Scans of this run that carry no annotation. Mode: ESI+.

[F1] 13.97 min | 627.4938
627.4905 999
625.4785 504
625.3904 199
624.6735 69
589.4590 83
561.5131 118
560.5083 83
517.4268 57
442.3652 57
417.3709 122
347.2573 57
345.2334 107
324.1927 87
282.1479 55
241.1109 71
201.1674 73
191.1399 55
190.8985 73
175.1207 61
157.1290 61
152.1203 57
145.0998 61

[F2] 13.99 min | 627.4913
627.4949 999
625.4725 286
625.3910 103
624.4943 56
590.4752 45
589.4509 68
585.4855 49
560.5064 104
442.3918 28
431.3787 27
429.3849 35
420.2943 27
382.3098 27
380.9950 28
373.2867 30
346.2462 73
345.2404 64
324.2075 56
317.2470 28
316.3346 27
307.2632 26
83.0860 28

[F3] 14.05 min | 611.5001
611.5002 999
609.6746 35
609.4827 557
609.3719 59
608.4843 156
573.9312 56
527.4944 34
493.4830 30
471.3750 70
458.4012 29
335.2870 45
334.1701 36
312.9547 35
272.1756 32
263.1497 30
233.9300 48
203.1052 35
189.1255 35
163.1103 35
145.0985 33
97.1028 28
95.0889 35

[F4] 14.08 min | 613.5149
613.5110 716
611.4978 999
611.3566 39
610.5103 171
610.4896 167
610.4098 29
597.4489 35
515.3925 34
472.3731 64
470.8815 31
443.7359 36
391.2773 28
371.2877 28
267.1892 29
241.1412 28
236.0154 30
233.1006 29
231.0834 29
226.9507 37
223.1284 34
207.1323 32
109.1035 36

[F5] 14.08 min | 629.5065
629.5134 999
627.4943 785
627.4037 64
627.2800 48
626.4628 212
626.3958 67
591.5163 52
531.4351 58
522.5466 51
439.3564 60
373.3690 49
345.2328 114
329.2450 76
324.2001 64
317.2125 49
216.1358 57
190.1672 45
175.1526 48
161.1328 55
149.1333 54
119.0864 46
109.1021 70

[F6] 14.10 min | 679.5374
679.5400 999
677.5245 165
677.3715 47
676.5583 84
676.4891 32
676.4335 28
676.0824 26
629.0995 27
624.1160 26
614.5138 31
614.4775 26
613.4839 97
613.4296 28
608.5020 38
545.4615 27
375.2816 24
339.2430 37
325.2084 29
274.1794 32
263.2426 23
158.9561 24
90.9769 26

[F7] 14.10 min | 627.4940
627.4944 999
625.4747 422
625.3856 126
613.5099 51
563.5234 49
562.5123 65
560.5068 85
521.2316 44
448.3734 43
417.3766 82
365.2912 46
345.2446 56
329.2548 41
317.2009 82
307.2583 39
279.0231 54
277.1337 56
262.2155 46
233.1169 47
216.1381 147
208.9137 44
202.1180 49

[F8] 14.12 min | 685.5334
685.5347 999
683.5453 147
683.5154 157
683.4708 83
683.4037 70
682.5426 359
682.4849 101
633.4363 39
615.5015 36
614.4753 138
613.4575 53
405.3027 35
397.2162 35
395.9443 34
373.1932 36
331.1654 34
306.0729 44
299.2520 34
267.1356 36
222.1274 40
208.1130 39
166.1284 38

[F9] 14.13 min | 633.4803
633.4793 999
631.6821 37
631.5239 887
631.4623 500
630.5104 391
629.9374 43
629.5137 72
562.5134 49
415.3518 45
328.2356 67
327.1999 39
267.1277 81
239.0948 40
217.1378 59
216.1373 71
201.1211 82
199.1501 36
173.1127 42
156.1118 40
151.0731 48
133.0909 40
95.0877 65

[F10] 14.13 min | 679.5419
679.5358 999
677.5764 36
677.5205 111
677.4373 65
677.3929 31
676.5845 30
676.5480 48
676.4528 28
615.4931 46
614.4766 51
613.4805 98
610.5474 31
608.4656 42
587.5880 32
537.4823 38
340.2463 28
326.7486 32
280.2683 31
261.2314 36
247.1523 45
190.8974 28
137.0145 28

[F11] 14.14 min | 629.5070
629.5107 999
627.4931 720
627.4230 72
626.8982 39
626.4762 170
616.4568 52
613.5113 49
591.5253 45
581.4755 48
415.3649 58
373.1055 42
371.2941 55
347.2652 42
273.2522 47
273.1376 34
266.0153 40
216.1385 74
210.0843 32
163.1146 37
150.0901 40
107.0890 37
95.0837 34

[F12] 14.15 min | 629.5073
629.5041 999
627.5513 98
627.4987 762
627.4121 73
627.3638 49
626.5203 94
626.4796 100
613.5110 62
591.4741 50
585.4868 50
582.5914 47
465.1383 46
455.3500 46
415.3963 52
415.3558 49
328.2403 57
319.2189 46
217.1432 47
216.1367 80
201.1163 50
171.1377 56
145.1016 49

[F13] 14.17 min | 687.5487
687.5473 999
685.6031 50
685.5348 977
685.3911 63
684.5334 131
684.4235 54
683.5753 39
668.1430 39
667.4591 73
633.4747 57
619.4698 79
617.5222 36
584.8498 38
552.2599 47
441.3650 36
405.2787 39
405.2056 55
375.2460 57
334.2751 38
263.1598 124
194.1283 36
101.0723 45

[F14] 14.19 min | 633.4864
633.4775 999
631.5234 872
631.4634 247
631.4150 109
630.5151 244
616.5363 36
615.5266 37
571.5114 33
563.5380 36
518.4276 33
493.3770 31
450.3566 40
375.2718 36
347.2407 34
261.2311 37
217.1435 30
216.1340 54
201.1120 29
198.9880 38
159.1210 46
148.0062 38
101.0716 56

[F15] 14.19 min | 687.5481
687.5508 999
685.5334 790
685.4017 38
685.2070 44
684.5309 129
684.4047 37
674.8849 35
668.1146 46
667.4566 46
667.1422 41
641.5241 47
639.4521 33
611.4832 33
545.4130 37
427.1824 40
385.3075 35
279.1627 35
263.1609 35
247.1593 32
223.1266 42
145.0970 33
106.0668 38

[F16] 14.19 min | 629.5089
629.5069 999
627.4916 442
626.4769 37
626.4091 45
626.1665 30
615.5404 43
590.4594 28
362.1622 29
361.2827 35
348.2551 28
347.2529 109
343.2364 32
333.2812 33
303.1891 35
299.0469 28
267.1317 26
220.2722 33
216.1385 66
185.1316 28
181.1039 32
133.1035 46
81.0709 39

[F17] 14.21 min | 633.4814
633.4805 994
631.5276 999
631.4636 238
630.5189 463
630.3994 39
629.4982 70
616.5341 42
614.5242 40
613.5180 30
591.3539 29
587.4906 36
446.4005 29
431.3821 34
349.2826 41
283.2469 31
267.1303 29
216.1337 39
215.1771 37
202.1229 32
201.1202 32
123.0436 29
101.0698 46

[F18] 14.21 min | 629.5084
629.5082 999
627.4929 583
626.4874 150
626.4478 97
592.5473 42
591.4803 82
588.2846 40
584.2849 42
561.8178 54
542.8942 53
480.8332 53
467.3928 39
322.1737 48
318.2030 65
305.2481 56
247.0652 60
227.0232 46
217.1495 39
216.1412 39
201.1114 46
153.0794 40
85.1034 42

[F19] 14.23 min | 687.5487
687.5504 999
685.5314 418
684.6252 22
684.5594 55
683.5298 26
671.5472 21
667.4468 22
633.5495 21
617.5123 20
591.8271 32
562.5042 41
523.0374 25
445.3237 26
417.3547 26
405.2980 26
377.1536 21
369.0451 19
293.1204 19
200.1440 21
189.0879 26
183.2022 24
101.0697 63

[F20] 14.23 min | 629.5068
629.5109 999
627.5534 43
627.4921 566
627.4314 43
626.4667 62
626.4091 44
626.1535 30
562.5226 39
422.3261 33
371.0603 32
349.2173 30
347.2611 56
346.2398 35
290.1711 35
217.1520 62
177.8587 43
149.1276 32
145.1001 30
138.0587 36
137.0975 35
99.0782 34
79.0562 36

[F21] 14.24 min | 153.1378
153.1358 999
152.1167 240

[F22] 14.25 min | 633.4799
633.4798 999
631.5193 906
631.4299 60
631.3505 39
630.5079 427
629.1816 50
616.5014 38
613.5182 35
565.4322 34
546.3456 36
474.3766 39
418.3825 35
400.6542 47
328.2360 43
326.2168 32
324.1881 61
320.3840 38
317.2903 32
241.1135 60
179.1026 34
148.1186 34
142.9370 39

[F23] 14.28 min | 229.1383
229.1394 999
187.1098 56
165.9628 59
162.0468 89
109.1504 86

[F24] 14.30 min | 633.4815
633.4808 999
631.5250 898
631.4579 158
630.5215 440
630.3513 38
629.5062 61
617.5497 44
614.5875 43
566.4495 77
459.3378 51
406.3833 41
334.0518 43
324.1970 38
322.2415 41
311.2457 41
242.1191 61
241.1147 97
223.0650 44
137.0913 64
127.0345 46
121.1024 41
101.0592 38

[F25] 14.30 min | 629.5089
629.5059 999
627.4957 321
626.6852 35
626.4717 93
616.4812 55
591.4692 34
556.4395 27
545.4906 33
530.6893 38
372.0995 28
371.1291 27
347.2552 27
326.2046 29
325.2088 29
300.0878 30
267.1208 40
261.2173 30
223.1120 31
216.1415 44
173.1159 35
156.1078 27
148.0753 40

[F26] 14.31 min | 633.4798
633.4796 999
631.5248 779
631.4595 146
631.4193 49
630.5128 313
629.5090 24
616.5330 33
615.5444 23
585.4938 46
565.4503 28
467.1554 22
434.3198 32
326.2127 33
324.1980 51
267.1336 35
247.2737 27
228.1054 27
227.1048 47
217.1443 37
207.1201 25
151.0699 30
99.0835 36

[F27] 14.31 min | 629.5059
629.5096 999
627.4915 626
626.4886 81
613.5099 60
572.2497 54
535.9795 54
411.3116 49
359.1910 49
347.2280 62
346.2506 96
323.1862 58
319.2758 49
317.2466 49
307.2761 54
306.2538 62
262.2213 49
248.1790 49
225.0307 69
223.0594 101
155.1090 51
145.0225 94
125.0929 47

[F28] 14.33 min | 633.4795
633.4797 999
631.6303 28
631.5238 413
630.6808 25
630.5138 281
629.5287 28
616.4793 38
584.4652 25
571.5010 30
551.4297 26
516.8445 23
516.3433 36
421.3370 38
347.2610 32
333.2195 27
320.2328 27
283.1597 23
270.1448 23
267.1285 54
216.1303 35
157.1029 25
101.0725 29

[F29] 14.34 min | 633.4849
633.4779 999
631.5236 731
631.4572 134
630.5114 188
630.4227 26
629.5081 67
616.4756 26
587.4882 30
565.4468 27
422.1829 29
419.9503 27
377.2532 26
328.2433 28
326.2154 28
324.1983 53
268.1363 29
267.1329 37
265.2527 39
241.1187 27
173.0511 28
151.0734 37
81.0689 27

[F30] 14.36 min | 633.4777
633.4788 999
631.8999 26
631.5252 683
631.4476 108
630.5155 80
629.5013 35
567.4717 43
562.5009 38
544.7103 29
476.8910 31
419.3959 27
391.3156 30
335.2550 28
330.2177 33
326.2139 35
324.2080 64
321.2332 42
306.2530 31
284.0128 33
174.0612 60
173.0499 30
91.0564 30

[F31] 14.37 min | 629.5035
629.5054 999
627.4974 242
626.9946 57
626.4796 107
626.4250 43
515.4235 44
371.2339 49
371.0877 64
331.2644 41
324.1936 64
271.2053 55
267.1293 120
255.1256 40
204.0107 43
203.1293 46
199.1341 46
170.0503 44
135.1172 40
135.0770 47
133.0998 38
99.0801 72
97.1020 41

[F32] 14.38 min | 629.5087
629.5086 999
627.4938 394
626.5209 78
626.4788 75
620.5058 68
613.5112 55
601.4288 57
592.4720 55
588.5146 48
585.4811 87
371.2270 54
332.3170 45
326.2209 73
307.2828 45
267.1272 62
257.8211 48
241.1056 100
201.1220 46
187.1448 52
175.1447 46
159.0423 46
99.0810 98

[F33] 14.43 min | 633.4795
633.4788 999
631.5266 301
631.4446 72
630.5099 91
629.5346 16
629.4969 27
617.6325 15
616.4754 22
609.4078 21
597.1994 21
419.3514 17
416.4068 20
326.2134 23
324.1945 36
267.1309 39
259.2096 17
241.1092 37
228.1001 21
213.8867 15
202.1164 16
179.1482 16
149.1183 24

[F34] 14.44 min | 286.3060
286.3073 999
279.9051 202
243.8772 61
243.1205 85
235.8890 73
233.8727 44
216.9222 89
207.2548 53
184.8873 129
182.0726 133
85.1026 206
82.9462 93
80.9503 101

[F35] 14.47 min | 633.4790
633.4800 999
631.5240 353
630.5814 22
630.5384 41
630.5001 118
629.9222 21
629.5081 24
616.4691 33
588.4424 20
567.4824 18
565.4542 33
328.2461 23
326.2138 39
324.2001 66
324.1520 22
303.7703 20
281.1496 20
267.1333 40
173.0500 25
135.0674 20
116.9928 60
101.0696 37

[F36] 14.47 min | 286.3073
286.3054 999
284.3146 69
279.9066 82
265.9333 151
261.8930 167
218.9203 143
175.1245 188
146.0912 82
80.9498 73

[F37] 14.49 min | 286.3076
286.3056 999
284.3192 156
279.9023 67
263.8790 37
241.1275 83
240.1292 74
228.1049 61
216.9222 288
85.1009 101

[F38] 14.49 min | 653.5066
653.5055 999
651.7421 33
651.4860 129
651.4169 39
650.5856 86
594.4882 35
566.9160 35
345.2356 52
344.2279 47
344.1866 32
341.1417 40
334.8419 38
325.2686 32
307.2672 55
305.2558 33
260.1960 45
252.2677 30
231.2015 30
178.1327 33
164.1058 31
149.0939 38
122.1007 42

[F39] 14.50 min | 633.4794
633.4800 999
631.5243 301
631.3399 20
630.5095 162
629.5029 27
617.5578 18
616.4710 28
615.2199 16
567.4742 20
531.4389 21
491.4567 30
352.1777 18
326.2194 30
325.2038 18
324.1982 56
306.1281 19
267.1330 52
241.1194 28
227.0947 34
202.1156 19
144.0773 16
101.0680 21

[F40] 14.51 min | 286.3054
268.2993 999
263.0126 286
261.8901 306
244.9717 428
240.8810 449
228.8899 428
216.9178 958
203.1637 449
192.8671 449
117.9574 510
90.9825 408
80.9482 326

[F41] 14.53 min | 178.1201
178.1205 999
176.0074 67
154.0938 64
152.1116 54
137.0806 70
121.0863 89
119.0475 137
91.0575 130

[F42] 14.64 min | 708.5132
708.5145 999
687.1474 137
686.8170 167
686.7972 141
667.8989 95
664.4604 230
663.4519 749
630.4100 88
608.3964 255
607.4023 327
552.3377 257
551.3297 313
496.2698 322
495.2707 464
439.1988 243
432.8366 97
383.1420 183
316.3248 86
226.9518 123
185.0778 141
184.0722 285
158.9647 104

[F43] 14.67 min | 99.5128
98.0076 196
97.0109 999
92.9598 88
88.0079 465

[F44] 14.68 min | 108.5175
107.0150 109
106.0143 76
98.9957 105
98.0125 380
97.0100 999
96.0118 311
95.0129 185
88.0042 192
87.0026 119
80.0518 123

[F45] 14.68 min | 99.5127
98.0075 140
97.0103 999
95.9905 27
92.9482 62
89.0030 201
88.0047 214
87.0041 23
86.9904 20
79.0016 87
74.9388 40

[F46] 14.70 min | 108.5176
106.0151 234
105.0161 178
100.0123 66
98.9501 129
98.0150 999
97.0084 136
96.0099 171
95.0122 321
93.0106 70
89.0090 98
88.0061 126
87.9799 73
87.0046 531
79.0016 122
77.9978 119

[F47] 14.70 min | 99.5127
98.0075 225
97.0653 21
97.0100 999
96.0095 55
93.0284 32
91.0059 21
90.0976 32
89.9505 23
89.0038 72
88.0062 405
87.0060 48
79.0008 213
78.0034 30
74.9391 20

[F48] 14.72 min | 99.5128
98.0076 80
97.0098 999
96.0088 480
92.0079 30
90.9502 49
89.0033 120
88.0232 42
88.0055 275
87.0050 661
86.0203 25
74.9415 26

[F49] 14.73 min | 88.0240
86.0075 564
82.9960 119
78.0001 999

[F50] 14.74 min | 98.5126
97.0103 205
96.0099 902
95.0131 114
90.9474 54
88.9524 22
88.0056 71
87.0051 999
86.0078 104
82.9981 28
77.9996 25

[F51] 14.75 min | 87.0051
87.0025 540
84.0094 513
77.0034 999

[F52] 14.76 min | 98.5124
97.0092 115
96.0097 984
95.9773 21
95.0113 73
90.9492 45
88.0096 22
87.0049 999
86.0081 88
82.9967 27
77.9998 86

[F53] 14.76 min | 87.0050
87.0053 999
77.9965 520
77.0059 295

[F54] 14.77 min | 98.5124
96.0099 999
95.0122 53
90.9475 38
87.0050 886
86.0108 55
77.9998 74

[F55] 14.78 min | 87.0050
87.0045 999
82.0005 228
79.0186 263
76.9990 324

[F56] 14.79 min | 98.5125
97.0094 66
96.0096 999
95.0121 113
90.9480 73
87.0051 919
86.0069 71
78.0005 90
74.9545 20

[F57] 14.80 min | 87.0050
87.0035 999
84.0164 360
77.9971 83
77.0044 270

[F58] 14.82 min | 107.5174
105.0274 103
104.0178 144
99.0129 123
98.0113 127
97.9540 251
96.0106 230
95.0125 892
93.0202 452
89.0159 218
87.0053 592
86.9883 99
86.0074 999
84.0157 115
82.9806 95
77.9988 95
77.0026 321

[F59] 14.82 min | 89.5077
87.0048 999
86.0071 83
78.0002 51

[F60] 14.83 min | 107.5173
104.0171 77
98.0163 183
97.9515 151
96.0109 211
95.0115 779
94.0231 88
93.0222 317
88.9406 68
88.0108 120
87.0043 297
86.0269 128
86.0076 999
76.9919 63

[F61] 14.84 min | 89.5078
87.0052 999
86.0071 89
77.9999 95

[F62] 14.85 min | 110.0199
110.0214 21
105.0149 77
99.9480 40
99.0133 406
98.0145 84
97.0110 42
96.0096 593
95.0126 43
88.0063 23
87.0050 999
86.0076 82
82.9985 22
78.0008 100

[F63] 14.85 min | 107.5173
105.0155 74
104.0370 72
99.8596 39
99.0125 58
98.9564 105
98.0131 366
97.9529 176
96.0106 118
95.0140 173
94.9953 30
93.0197 138
88.9530 61
87.0058 162
86.0065 999
84.0139 143
77.9984 66

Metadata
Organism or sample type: Mus musculus
Acquired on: maXis
Preparation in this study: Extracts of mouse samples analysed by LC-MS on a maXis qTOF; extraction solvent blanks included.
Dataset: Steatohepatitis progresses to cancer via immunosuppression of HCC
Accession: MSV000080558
